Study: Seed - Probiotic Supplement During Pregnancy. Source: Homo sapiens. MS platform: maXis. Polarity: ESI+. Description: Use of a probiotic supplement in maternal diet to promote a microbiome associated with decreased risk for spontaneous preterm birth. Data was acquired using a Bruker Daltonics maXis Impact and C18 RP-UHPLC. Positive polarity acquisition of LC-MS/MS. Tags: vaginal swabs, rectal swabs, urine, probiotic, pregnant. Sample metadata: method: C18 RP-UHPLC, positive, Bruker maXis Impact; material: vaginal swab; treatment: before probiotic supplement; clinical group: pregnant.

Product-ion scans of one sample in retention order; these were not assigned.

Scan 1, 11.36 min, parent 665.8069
663.459[100] 467.807[49] 409.270[46] 495.264[43].

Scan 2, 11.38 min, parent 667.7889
667.788[100] 467.311[1] 226.950[1].

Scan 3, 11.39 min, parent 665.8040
663.472[100] 467.317[72] 99.083[62] 129.988[61] 663.249[53].

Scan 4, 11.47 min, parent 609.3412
609.342[100] 607.325[20] 607.532[6] 129.994[4] 90.978[4].

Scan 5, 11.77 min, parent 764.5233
764.522[100] 226.952[21] 228.996[6] 216.925[5] 158.967[5] 687.483[4].

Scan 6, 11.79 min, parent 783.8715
783.872[100] 226.953[3] 781.199[2] 216.925[1] 265.964[1] 782.186[1] 687.465[1] 90.980[1] 780.548[1] 243.938[1] 132.987[1] 284.915[1] 687.130[1].

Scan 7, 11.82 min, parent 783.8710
783.871[100] 781.187[3] 226.952[3] 782.175[3] 158.965[1] 686.798[1] 270.978[1] 764.858[1] 216.923[1] 129.986[1] 554.367[1] 778.927[1].

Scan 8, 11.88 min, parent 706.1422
706.143[100] 686.804[28] 687.135[24] 687.466[22] 226.951[17] 687.808[14] 158.966[11] 200.954[8] 365.134[7] 265.961[6] 129.987[6] 135.008[5].

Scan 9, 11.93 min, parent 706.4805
706.483[100] 226.953[8] 687.468[7] 686.806[6] 365.132[5] 687.135[5] 158.964[4] 216.924[3] 687.799[3] 129.989[3] 200.953[3].

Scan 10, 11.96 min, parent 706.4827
706.483[100] 226.953[4] 158.963[4] 686.795[4] 216.926[3] 129.988[3] 687.467[3] 218.920[2] 90.980[2] 80.947[2] 365.138[1] 200.954[1] 233.178[1] 265.961[1].

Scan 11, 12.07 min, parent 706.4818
706.483[100] 226.951[2] 216.926[2] 158.963[1] 206.894[1] 365.137[1] 438.298[1] 208.893[1] 701.266[1] 398.820[1].
